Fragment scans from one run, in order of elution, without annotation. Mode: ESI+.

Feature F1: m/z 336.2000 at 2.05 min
strong (>30%): 318.1713 336.2005
medium (5-30%): 113.1144 115.1244 123.1042 248.1988 278.2267 301.2056 319.1629
weak (<5%): 95.0755 99.1335 156.8697 274.3276 276.2138

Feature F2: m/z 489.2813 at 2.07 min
strong (>30%): 471.2120 472.2598 480.8395
medium (5-30%): 285.1887 341.1302 359.2561 371.2389 401.2781 415.3238 429.1034 431.1825 436.4424 445.2895 454.1923

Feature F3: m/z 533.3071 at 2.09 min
strong (>30%): 498.3699 515.3391 516.2903 524.8984
medium (5-30%): 343.2426 403.2694 445.3348 459.3039 473.2173 475.3314 487.4341 489.1483 497.5701 522.0324

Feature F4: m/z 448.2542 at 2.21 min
strong (>30%): 413.1678 431.2327
medium (5-30%): 97.0723 99.0337 109.1439 111.0534 113.0905 115.0936 123.0730 157.1308 169.1040 318.1466 371.3079 430.3750

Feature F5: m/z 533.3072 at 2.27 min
strong (>30%): 403.2549 473.3539 515.2805 516.3178 524.8589
medium (5-30%): 327.2011 343.2538 435.1811 445.4097 475.3306 489.2770 498.3525 501.3677 521.7563

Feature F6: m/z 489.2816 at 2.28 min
strong (>30%): 471.2285 472.2566 480.8141 489.2865
medium (5-30%): 357.2562 359.2740 391.1288 401.3340 415.2869 429.4254 431.2658 445.3949 453.3353 454.2661

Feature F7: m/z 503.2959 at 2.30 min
strong (>30%): 485.3473 486.2782 503.2917
medium (5-30%): 133.0879 309.2537 373.2944 415.3256 443.1524 445.3130 459.3356 467.5242 468.4040 471.3103 494.7345

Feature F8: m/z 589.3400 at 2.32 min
strong (>30%): 459.2720 554.3206 571.2504 572.3114
medium (5-30%): 369.1986 399.2559 415.3044 467.4496 489.4101 501.3342 529.3819 531.3592 553.4107 557.4515

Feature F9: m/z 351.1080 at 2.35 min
strong (>30%): 333.2253
medium (5-30%): 101.0787 109.0601 237.2141 249.2313 263.3211 289.1658 291.2144 293.1759 305.3319 315.2791 316.0250 319.1588 334.1989

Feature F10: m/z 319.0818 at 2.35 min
strong (>30%): 102.0177 126.8280 157.0856 226.8784 256.0965 276.7229 302.0969 309.3071

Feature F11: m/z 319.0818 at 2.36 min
strong (>30%): 301.1286 302.1537
medium (5-30%): 149.1050 157.0598 158.0557 203.1503 235.2316 241.1555 243.2043 259.3030 261.1948 275.1669 277.2038 283.2358

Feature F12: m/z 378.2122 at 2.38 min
strong (>30%): 99.0535 115.0654 157.0678 261.0988 360.3131 361.1459
medium (5-30%): 111.1291 113.1294 123.1505 137.1410 141.0804 142.1714 248.2372 343.2556

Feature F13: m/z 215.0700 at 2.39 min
strong (>30%): 119.0870
medium (5-30%): 71.0803 83.1074 97.0443 101.0790 165.0770 197.0872
weak (<5%): 137.1085 183.1364 185.0793

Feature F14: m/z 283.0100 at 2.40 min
strong (>30%): 89.0456 133.0413 177.0718 265.1668
medium (5-30%): 123.0550 195.0897 221.1307 222.9493 225.1425 229.1123 237.1721 239.2352 241.1177 247.1153

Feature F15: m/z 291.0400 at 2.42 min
strong (>30%): 213.0841 259.0109
medium (5-30%): 126.9737 165.0645 273.0992 274.1093

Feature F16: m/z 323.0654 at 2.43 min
strong (>30%): 245.0579 291.0413 305.0746
medium (5-30%): 197.0846 227.0706 273.0311
weak (<5%): 265.1726 277.1524

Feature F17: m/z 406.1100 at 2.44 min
strong (>30%): 114.0522
medium (5-30%): 293.0247 387.2805 388.2622 389.1539
weak (<5%): 291.0601 371.3033 374.0747

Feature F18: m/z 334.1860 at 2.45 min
strong (>30%): 316.1838 317.1125
medium (5-30%): 97.0142 99.0125 101.0525 109.0460 113.0080 114.9901 149.1190 157.1182 167.0611 169.1258 171.1010 302.2345

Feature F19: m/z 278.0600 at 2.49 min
strong (>30%): 260.1412 261.0334
medium (5-30%): 232.2568 242.2941 243.2136 246.2342 259.1898
weak (<5%): 146.1741 149.1653 200.2146 218.1667 219.1977 220.2332 250.1890

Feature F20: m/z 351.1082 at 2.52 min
strong (>30%): 123.0409 237.1115
medium (5-30%): 92.9025 218.9130 235.0950 238.1231 281.7711 300.1622 313.1447 320.9572 332.7155 336.8164 341.1205

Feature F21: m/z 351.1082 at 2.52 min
strong (>30%): 237.0953 291.1995 333.2039
medium (5-30%): 123.1343 165.1625 209.2580 223.1590 249.2155 251.1538 263.1975 289.3282 293.0341 319.1685 334.1927

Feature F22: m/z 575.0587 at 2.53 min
strong (>30%): 283.0162 315.0605
medium (5-30%): 557.3632
weak (<5%): 445.2672 515.2230

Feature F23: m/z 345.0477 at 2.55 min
strong (>30%): 345.0478
medium (5-30%): 104.9923 249.0503 262.9817 313.0219
weak (<5%): 118.9871 127.0157 148.9977 180.9787 189.0288 219.0396 227.0683 267.0604

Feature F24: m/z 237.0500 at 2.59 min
strong (>30%): 219.1512
medium (5-30%): 104.1023 119.0515 123.0629 163.2119 177.0799 179.0789 191.1851 195.1715 201.1914 205.0492 218.1571
weak (<5%): 181.1535 209.1277

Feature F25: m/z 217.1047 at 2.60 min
strong (>30%): 119.0317 173.0837 176.0511 199.1169
medium (5-30%): 82.9823 97.1132 121.1074 125.1137 133.1301 157.1984 158.0158 159.1477 175.2207 189.2231

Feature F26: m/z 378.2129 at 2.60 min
strong (>30%): 97.0643 99.0436 101.0599 110.8751 113.0606 123.0799 131.0699 138.0443 141.0912 181.7958 346.1669
medium (5-30%): 178.0188 305.6656 351.8304

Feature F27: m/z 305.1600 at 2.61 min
strong (>30%): 226.9799 245.0699 273.0205 287.1346
medium (5-30%): 140.9522 191.0143 195.0657 205.1825 223.0833 247.0511 259.1105 261.1394 269.2126 288.1225

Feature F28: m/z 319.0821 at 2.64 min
strong (>30%): 205.1031 237.0836 259.0472 301.1923 302.1477
medium (5-30%): 147.0238 157.0882 159.1864 191.1188 231.1450 261.1408 273.2179 275.0059 287.2048

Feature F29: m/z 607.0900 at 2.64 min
strong (>30%): 123.0416 128.9535 315.0371
medium (5-30%): 133.0857 137.0573 181.0846 195.0993 209.0800 221.1135 237.1083 293.1393 309.1179 363.1359 363.1812

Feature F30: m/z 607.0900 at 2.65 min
strong (>30%): 315.0324
medium (5-30%): 443.1794 477.2532 519.3166 525.0350 547.2908 589.3199
weak (<5%): 363.2442 379.1578 393.1687 533.2380 546.6497 549.3143 590.4124

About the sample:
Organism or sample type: Homo sapiens
Acquired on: LTQ Velos ETD
Material: blood plasma
Method: LC-MS/MS lipidomics, positive mode
Project: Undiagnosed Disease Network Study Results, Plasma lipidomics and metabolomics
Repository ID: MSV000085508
